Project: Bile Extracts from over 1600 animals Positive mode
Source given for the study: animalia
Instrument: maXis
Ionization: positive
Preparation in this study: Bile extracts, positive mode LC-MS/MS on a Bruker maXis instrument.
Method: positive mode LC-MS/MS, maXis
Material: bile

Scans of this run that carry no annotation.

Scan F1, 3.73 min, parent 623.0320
125.991	5
245.935	4
269.933	4
287.947	4
289.945	8
290.930	5
331.954	14
333.943	5
351.958	10
353.956	6
393.971	24
413.977	14
415.972	14
455.989	19
457.982	7
475.996	23
477.988	38
478.984	5
540.007	100
541.015	11
558.018	32
623.032	89

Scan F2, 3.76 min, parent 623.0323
269.936	7
287.946	6
289.945	8
290.926	6
331.951	12
351.961	11
352.946	6
353.953	8
373.964	6
393.969	28
395.967	6
413.977	17
415.973	17
455.986	26
457.982	7
475.994	28
477.991	44
540.005	100
541.008	15
558.017	41
559.025	7
623.032	99

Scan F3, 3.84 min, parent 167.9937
108.006	6
109.009	25
110.017	16
111.021	4
124.001	3
124.021	34
125.022	4
134.008	5
135.012	100
136.019	52
137.013	7
140.982	4
167.992	97

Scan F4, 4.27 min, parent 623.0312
269.936	6
287.947	6
289.942	7
291.938	5
292.924	6
311.946	5
331.955	13
351.959	8
353.957	5
373.961	5
393.973	25
413.975	14
415.973	17
455.987	22
457.979	7
475.995	25
477.989	39
478.985	6
540.007	100
541.010	12
558.018	36
623.032	97

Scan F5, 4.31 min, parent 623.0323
269.935	4
289.944	8
291.937	4
331.952	12
333.948	4
351.962	7
353.957	6
373.963	5
393.969	20
395.963	4
413.974	15
415.976	11
455.987	21
457.983	6
475.995	22
477.990	38
478.991	4
540.007	100
541.009	13
558.018	30
559.026	4
623.031	95

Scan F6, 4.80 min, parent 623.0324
287.950	5
289.943	7
290.925	5
291.936	4
329.960	4
331.953	13
333.952	5
351.960	10
393.972	25
395.970	5
413.976	16
415.973	14
455.986	16
457.979	6
475.992	18
477.988	36
478.991	5
540.006	100
541.008	12
558.015	32
559.020	5
623.031	99

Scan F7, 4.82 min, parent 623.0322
125.990	4
269.935	5
289.943	10
291.938	5
329.956	5
331.956	14
351.954	7
352.943	5
353.953	7
373.964	6
393.969	23
395.963	4
413.981	15
415.972	15
455.987	20
457.979	6
475.995	23
477.989	37
540.008	100
541.011	11
558.020	31
623.032	88

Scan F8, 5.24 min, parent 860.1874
236.113	5
239.159	100
240.162	14
241.060	23
251.122	5
338.843	4
388.912	4
643.853	5
644.009	53
645.024	6

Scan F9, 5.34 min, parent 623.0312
269.939	4
289.941	8
291.938	6
329.955	5
331.954	17
333.948	5
351.962	10
352.947	5
373.962	5
393.970	28
395.971	5
413.975	17
415.970	14
455.989	28
457.975	8
475.995	28
477.989	36
478.990	7
540.007	99
541.007	10
558.017	42
623.033	100

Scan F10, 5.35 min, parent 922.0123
241.101	2
338.870	2
678.984	2
781.371	2
789.983	2
922.011	100

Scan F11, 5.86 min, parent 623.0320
269.937	6
289.942	8
290.926	4
329.958	5
331.944	14
351.960	9
353.955	5
373.962	5
393.969	19
395.960	5
413.978	20
415.966	14
455.988	21
457.980	7
475.993	22
477.991	42
478.981	5
540.006	100
541.008	12
558.015	33
559.012	4
623.033	77

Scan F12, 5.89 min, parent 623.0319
269.938	4
287.945	5
289.942	6
290.929	5
329.951	6
331.953	15
351.962	11
352.934	6
353.945	6
393.972	21
395.968	5
413.977	16
415.974	19
455.988	20
457.975	5
475.992	24
477.990	41
478.966	5
540.006	100
541.014	11
558.017	33
623.032	82

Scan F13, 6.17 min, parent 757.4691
106.000	2
133.087	2
137.071	2
146.990	2
184.073	4
214.117	2
233.190	2
355.064	2
395.958	2
451.142	2
535.956	2
665.394	2
687.371	2
736.489	2
757.469	100

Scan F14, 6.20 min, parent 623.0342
125.993	4
269.936	5
274.931	4
287.945	5
289.946	6
290.919	6
291.942	8
331.951	12
351.956	9
353.955	5
393.970	21
413.976	14
415.974	13
455.989	17
457.987	10
475.995	22
477.989	33
478.975	6
540.006	96
541.011	12
558.015	34
623.031	100

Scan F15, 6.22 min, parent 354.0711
184.068	2
255.967	2
257.020	7
258.020	2
268.998	1
283.026	3
307.080	2
310.049	11
311.048	3
331.206	2
354.071	100

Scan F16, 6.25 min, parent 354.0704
111.116	6
141.129	6
184.071	6
257.005	7
288.928	6
307.050	5
307.082	10
310.042	13
354.069	100

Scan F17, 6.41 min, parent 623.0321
269.938	6
289.945	8
290.930	5
291.940	5
329.959	5
331.953	10
351.962	7
353.952	7
393.965	22
411.973	5
413.976	11
415.976	15
455.987	24
457.991	6
475.992	25
477.989	40
478.989	5
540.006	100
541.008	16
558.014	23
559.029	5
623.033	92

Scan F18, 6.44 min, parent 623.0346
125.991	7
245.940	6
287.945	5
289.941	7
292.923	5
331.955	12
351.961	8
352.935	5
353.951	5
393.969	24
395.968	7
411.972	5
413.982	17
415.974	15
455.985	21
457.979	6
475.994	24
477.988	42
540.007	100
541.012	14
558.016	29
623.033	82

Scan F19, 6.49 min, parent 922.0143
301.135	62
302.144	29
303.143	5
388.902	3
391.866	3
446.830	4
644.016	6
668.730	3
789.984	4
922.012	100

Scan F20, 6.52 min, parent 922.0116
301.141	79
302.093	5
302.147	5
305.171	6
485.174	4
512.300	5
532.822	3
922.016	100

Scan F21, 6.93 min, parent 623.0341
247.930	5
269.941	6
289.940	10
291.945	4
329.964	4
331.948	11
333.952	4
351.958	6
353.957	6
373.955	5
393.971	24
413.977	11
415.967	11
455.987	18
457.980	7
475.991	23
477.990	32
478.987	5
540.007	100
541.006	11
558.020	28
623.034	81

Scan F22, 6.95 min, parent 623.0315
287.948	7
291.937	7
309.953	6
329.959	5
331.953	12
351.961	9
353.954	5
391.975	5
393.969	22
394.962	5
413.969	12
415.970	14
455.988	22
457.983	8
475.990	23
477.988	36
478.986	5
540.003	100
541.013	15
558.016	39
559.023	7
623.033	80

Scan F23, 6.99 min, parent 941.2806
158.962	8
226.949	5
266.927	5
320.249	12
321.256	10
349.071	6
643.856	6
643.914	12
644.007	100
644.974	6
645.016	8

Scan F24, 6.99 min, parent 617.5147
117.998	9
158.959	10
167.986	9
182.965	8
224.914	9
226.949	13
289.940	21
320.194	8
320.253	100
321.259	18
331.952	17
383.180	9
393.976	29
413.988	15
415.977	10
455.946	9
455.987	16
475.994	16
477.991	24
539.947	13
540.009	69
558.015	25

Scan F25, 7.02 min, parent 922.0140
177.890	4
184.072	5
226.957	5
254.833	6
301.133	42
302.146	11
543.403	4
838.499	4
922.006	100

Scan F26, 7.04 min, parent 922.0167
166.031	4
200.944	6
301.139	32
302.128	5
309.136	4
338.907	4
666.476	4
726.571	4
789.975	4
922.019	100

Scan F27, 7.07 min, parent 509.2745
158.965	5
167.994	5
184.075	5
202.158	4
233.124	4
235.084	4
244.133	5
265.164	4
397.152	4
453.211	10
509.273	100

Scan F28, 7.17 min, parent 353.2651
98.988	6
124.997	17
149.047	5
184.072	100
185.077	7
254.198	5
264.267	55
265.247	7
315.019	5
353.262	6

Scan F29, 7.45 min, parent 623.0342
248.980	6
269.934	6
287.946	6
331.953	22
349.959	5
351.943	7
352.940	6
353.957	6
393.970	23
395.967	8
413.979	15
415.970	13
455.982	18
457.995	6
475.990	25
477.995	45
478.982	9
540.004	100
540.996	11
558.021	40
559.013	5
623.034	98

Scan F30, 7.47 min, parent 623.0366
125.992	8
289.938	8
291.935	7
331.955	14
333.952	7
351.955	13
353.950	8
371.960	6
393.970	34
395.959	7
413.978	22
415.974	16
455.988	25
457.972	11
475.991	22
477.934	7
477.989	38
478.985	8
540.007	100
541.012	12
558.013	38
623.033	94

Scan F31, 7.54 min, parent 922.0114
282.161	6
284.233	7
301.209	26
303.209	5
517.287	5
543.499	5
644.027	6
659.329	6
781.986	5
790.024	5
922.014	100

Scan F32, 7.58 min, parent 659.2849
135.005	4
140.063	4
158.962	6
200.951	4
226.954	6
264.929	5
332.321	4
336.257	7
391.178	5
659.287	100

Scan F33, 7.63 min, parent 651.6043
135.005	6
174.953	5
200.957	6
225.112	6
244.977	5
312.970	5
325.219	5
326.234	9
326.303	100
326.386	7
327.221	14
327.308	31
329.192	8
329.248	6
416.746	5
468.198	5

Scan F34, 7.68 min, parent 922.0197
134.992	4
140.065	5
200.955	5
203.093	4
203.189	4
245.977	4
301.143	15
542.295	4
599.487	4
668.446	5
790.006	4
922.011	100

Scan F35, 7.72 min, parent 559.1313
158.927	6
245.135	5
301.045	8
341.321	6
559.131	100

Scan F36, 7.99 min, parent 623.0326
226.953	13
287.946	11
289.948	10
331.947	19
349.960	7
351.961	9
353.951	9
393.969	28
413.973	17
414.962	6
415.975	19
435.975	7
455.986	24
457.984	8
475.994	32
477.986	42
478.985	11
539.877	7
540.003	93
541.011	27
558.014	40
623.025	100

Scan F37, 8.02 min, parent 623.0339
206.970	6
248.981	8
269.936	6
287.950	6
289.941	7
291.938	7
331.950	12
351.957	13
393.971	27
395.957	9
413.966	13
415.976	17
416.939	7
455.988	20
457.984	8
475.998	19
477.926	8
477.988	33
540.005	100
541.009	17
558.010	29
623.032	86

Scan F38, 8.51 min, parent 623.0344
216.927	10
226.951	10
269.942	8
289.949	8
290.936	9
331.958	13
349.968	7
351.955	10
353.956	8
373.965	8
393.969	26
413.979	19
415.975	24
455.932	7
455.984	21
457.967	7
475.999	36
477.986	39
540.008	100
541.014	14
558.020	30
623.034	97

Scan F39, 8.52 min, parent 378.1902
124.029	3
136.025	3
166.988	5
167.936	4
167.994	100
168.998	15
169.993	17
175.025	3
184.883	4
205.047	3
376.355	3
378.193	33

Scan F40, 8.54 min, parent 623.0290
216.922	7
226.955	11
289.941	8
331.948	13
333.945	7
351.955	7
352.933	6
373.972	8
393.972	31
413.971	11
414.968	7
415.967	11
455.987	19
475.991	21
476.996	6
477.982	42
539.876	6
539.924	6
540.008	100
541.009	11
558.019	31
623.031	84

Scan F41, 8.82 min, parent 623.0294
125.982	9
216.923	29
226.955	13
290.928	15
291.941	9
329.962	8
331.953	15
336.938	10
351.954	10
393.975	26
413.973	23
415.968	12
455.989	26
457.981	11
475.990	36
477.911	9
477.982	60
540.008	100
540.998	11
558.021	26
621.405	11
623.033	86

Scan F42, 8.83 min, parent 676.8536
158.970	6
200.952	100
215.059	9
216.923	30
218.913	12
226.950	25
228.943	7
232.894	7
248.880	6
276.880	9
277.183	9
277.219	8
278.233	6
284.894	6
296.304	6
308.219	6
309.183	10
336.924	21
337.107	6
446.134	6
460.788	6
581.265	6

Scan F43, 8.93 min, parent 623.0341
158.967	9
216.922	28
226.949	36
289.944	20
289.977	8
290.936	9
311.942	13
331.947	12
391.963	10
393.964	32
395.963	9
413.948	12
413.978	11
415.974	26
455.991	19
475.984	27
477.991	40
540.008	100
540.990	9
541.027	9
558.004	24
623.028	81

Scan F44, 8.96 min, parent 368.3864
110.095	2
130.131	3
130.157	23
131.146	2
131.161	4
144.135	4
176.063	3
256.264	6
270.169	2
270.200	3
272.236	2
312.238	2
312.329	18
313.332	5
368.386	100

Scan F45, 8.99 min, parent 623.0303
158.964	25
216.923	47
226.951	38
289.941	10
290.931	12
291.942	12
331.953	29
393.973	34
411.975	15
413.978	16
415.971	21
455.970	13
455.994	18
476.009	22
477.945	12
477.990	53
478.994	11
539.914	10
540.012	100
541.006	18
558.015	34
623.038	100

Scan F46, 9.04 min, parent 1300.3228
134.999	6
140.071	5
216.925	7
218.917	9
226.917	5
226.950	35
294.932	7
299.069	5
304.066	6
328.917	5
342.815	5
362.927	7
372.090	8
445.081	6
584.954	5
599.866	5
815.685	5
1020.810	5
1023.705	5
1100.716	5
1300.338	100

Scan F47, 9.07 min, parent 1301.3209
135.010	5
158.945	6
216.916	5
226.951	36
239.097	4
240.903	4
270.965	6
294.929	7
299.061	5
300.076	7
327.962	4
359.026	4
362.927	4
420.876	4
431.064	4
779.041	4
892.827	5
1108.724	4
1299.037	5
1299.186	10
1299.300	54
1301.325	100

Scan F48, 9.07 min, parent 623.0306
158.960	16
184.885	9
206.891	10
216.922	47
218.919	13
226.949	48
290.931	9
291.941	10
309.946	12
351.948	13
393.964	24
411.985	9
413.986	20
415.963	14
455.979	32
476.000	31
477.902	9
477.984	43
540.006	100
541.013	12
558.021	26
623.026	71

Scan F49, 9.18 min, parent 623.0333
158.963	33
200.954	12
204.967	12
216.922	55
226.913	10
226.950	47
250.917	10
289.944	20
311.941	11
331.955	16
353.956	13
393.974	27
413.987	16
415.960	16
455.987	23
475.996	34
477.937	17
477.993	51
540.006	100
540.992	16
558.017	47
623.033	80

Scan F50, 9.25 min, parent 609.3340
135.000	9
158.958	12
200.907	5
200.953	44
206.892	5
216.914	11
216.963	4
218.921	7
222.874	4
226.953	8
270.909	5
270.969	4
283.250	13
284.265	4
336.932	8
484.802	5
606.482	5
607.273	4
609.340	100

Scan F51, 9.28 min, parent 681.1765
109.100	8
149.135	13
158.965	16
167.991	18
181.102	13
199.960	12
200.958	13
206.897	9
209.096	9
209.151	9
216.922	100
218.921	19
226.951	40
291.219	12
293.191	45
325.162	12
325.219	44
342.880	10
344.870	9
492.200	51
494.219	11
679.483	8

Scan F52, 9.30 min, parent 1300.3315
158.966	2
216.922	3
223.038	2
226.954	12
241.083	3
299.054	4
300.063	4
301.064	4
355.066	9
356.071	5
357.062	2
359.033	5
360.036	3
371.097	9
372.094	4
373.097	6
429.077	3
430.085	3
431.093	4
445.129	3
446.120	3
1300.324	100

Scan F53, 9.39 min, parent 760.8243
148.006	6
158.962	15
176.056	6
184.075	18
200.949	12
208.895	4
216.859	8
216.921	56
218.919	24
226.952	100
227.960	4
236.979	4
294.934	4
352.896	12
354.886	5
362.844	5
362.928	5
420.877	5
480.810	4
499.875	4
624.531	4
628.656	5

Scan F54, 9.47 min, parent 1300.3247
158.954	5
226.951	17
294.924	5
297.066	4
299.070	7
300.062	6
355.065	9
356.061	5
357.074	8
359.030	7
360.022	4
371.102	12
372.096	7
373.076	4
375.090	5
429.078	12
430.090	10
431.078	6
445.109	5
446.086	4
684.797	6
1300.305	100

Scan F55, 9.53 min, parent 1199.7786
598.841	2
1197.746	4
1198.168	2
1198.223	2
1199.777	100

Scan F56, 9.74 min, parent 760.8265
158.962	17
175.013	4
200.952	8
215.054	3
216.862	3
216.920	57
218.918	23
226.886	4
226.950	100
227.953	5
270.938	4
288.045	4
291.906	4
294.930	8
352.898	21
354.883	9
362.932	5
366.321	4
420.889	9
422.867	6
597.230	4
691.509	5

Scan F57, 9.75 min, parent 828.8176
158.966	17
216.923	51
217.926	6
218.871	5
218.894	5
218.921	12
222.878	8
226.953	100
227.956	5
241.043	5
284.908	6
286.907	6
294.937	6
312.043	7
352.897	33
354.893	9
362.931	20
420.882	29
422.863	8
430.873	6
430.919	6
555.422	8

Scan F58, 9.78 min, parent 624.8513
158.963	25
200.955	6
216.921	35
218.918	10
226.950	52
284.905	4
287.946	4
331.955	3
351.905	3
393.971	4
413.977	4
476.007	3
478.001	3
478.964	3
539.979	6
540.000	8
558.009	4
602.017	3
622.031	100
622.940	4
623.035	13

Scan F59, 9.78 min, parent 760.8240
158.934	5
158.966	27
176.061	7
200.956	6
208.869	4
216.922	67
217.933	5
218.922	14
226.950	100
227.954	8
266.848	4
287.995	4
294.934	10
352.835	4
352.889	22
354.895	7
362.927	4
419.812	4
420.841	5
420.883	12
422.882	5
488.857	4

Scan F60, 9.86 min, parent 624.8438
158.939	8
158.963	27
200.938	5
200.964	5
216.919	43
217.078	4
218.921	9
226.899	4
226.950	59
294.936	4
333.954	3
352.894	6
393.968	8
413.974	8
455.982	5
475.989	6
477.993	9
539.998	10
558.003	7
622.025	100
622.944	4
623.031	23

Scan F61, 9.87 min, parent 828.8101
158.968	11
164.147	5
165.101	9
166.116	8
167.124	6
171.109	5
216.871	7
216.924	31
218.918	15
226.910	12
226.952	100
227.959	5
284.911	9
294.932	11
295.991	6
352.897	14
362.915	12
420.885	18
427.700	5
559.497	6
559.531	6
685.441	10

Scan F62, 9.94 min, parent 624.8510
158.967	19
176.063	6
200.952	4
216.922	48
218.907	9
218.925	15
222.985	3
226.915	6
226.951	70
331.949	5
333.945	4
352.898	9
393.976	5
413.978	4
455.976	5
477.943	4
477.978	4
478.997	4
540.015	16
558.024	5
622.031	100
623.029	16

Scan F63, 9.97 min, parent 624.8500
158.964	34
162.046	5
200.947	6
216.878	6
216.920	56
218.911	10
222.976	4
226.950	67
227.958	4
245.936	4
352.894	4
393.963	4
415.970	10
455.991	4
476.011	4
477.986	8
540.013	17
558.020	8
621.882	6
621.946	12
622.032	100
623.030	23
